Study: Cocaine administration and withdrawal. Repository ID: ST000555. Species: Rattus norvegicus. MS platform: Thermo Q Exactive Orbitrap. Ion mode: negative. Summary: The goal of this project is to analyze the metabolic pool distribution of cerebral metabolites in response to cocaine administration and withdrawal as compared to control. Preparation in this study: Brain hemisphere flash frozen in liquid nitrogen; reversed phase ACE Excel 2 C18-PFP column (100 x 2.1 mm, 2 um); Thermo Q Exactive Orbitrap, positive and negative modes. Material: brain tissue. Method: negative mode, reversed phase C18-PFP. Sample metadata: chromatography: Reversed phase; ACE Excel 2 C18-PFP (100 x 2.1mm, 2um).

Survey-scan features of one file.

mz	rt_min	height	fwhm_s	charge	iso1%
860.1	6.22	1.0e4	4	-	-
957.4	6.22	9.7e3	5	-	-
770.7	6.22	8.9e3	5	-	-
859.1	6.22	8.2e3	4	-	-
985.9	6.22	7.9e3	10	-	-
975.6	6.22	7.6e3	10	-	-
679.3	6.22	7.5e3	3	-	-
620.4	6.22	7.1e3	2	-	-
535.8	6.22	7.0e3	5	-	-
919.6	6.22	6.8e3	4	-	-
915.3	6.23	4.9e4	6	-	-
890.1	6.23	3.3e4	5	-	-
939.3	6.23	2.5e4	6	1	47
842.4	6.23	2.0e4	4	1	41
965.4	6.23	1.8e4	4	-	-
425.3	6.23	1.7e4	3	-	-
738.4	6.23	1.5e4	7	-	-
278.4	6.23	1.5e4	1	-	-
595.3	6.23	1.1e4	4	-	-
839.4	6.23	1.1e4	6	-	-
979.4	6.23	7.1e3	4	-	-
610.2	6.23	6.8e3	7	-	-
701.7	6.23	6.5e3	7	-	-
902.3	6.24	4.1e4	13	-	-
687.6	6.24	3.7e4	6	1	64
951.5	6.24	1.7e4	4	-	-
896.3	6.24	1.5e4	8	-	-
962.0	6.24	1.1e4	3	1	73
968.8	6.24	1.1e4	5	-	-
885.9	6.24	1.0e4	6	-	-
788.9	6.24	1.0e4	1	-	-
681.7	6.24	9.8e3	3	-	-
806.3	6.24	9.7e3	7	-	-
953.0	6.24	9.5e3	4	-	-
984.5	6.24	9.5e3	4	-	-
881.9	6.24	9.1e3	9	-	-
990.1	6.24	8.8e3	3	1	96
658.9	6.24	7.9e3	2	-	-
264.8	6.24	7.5e3	7	-	-
973.7	6.24	7.3e3	4	-	-
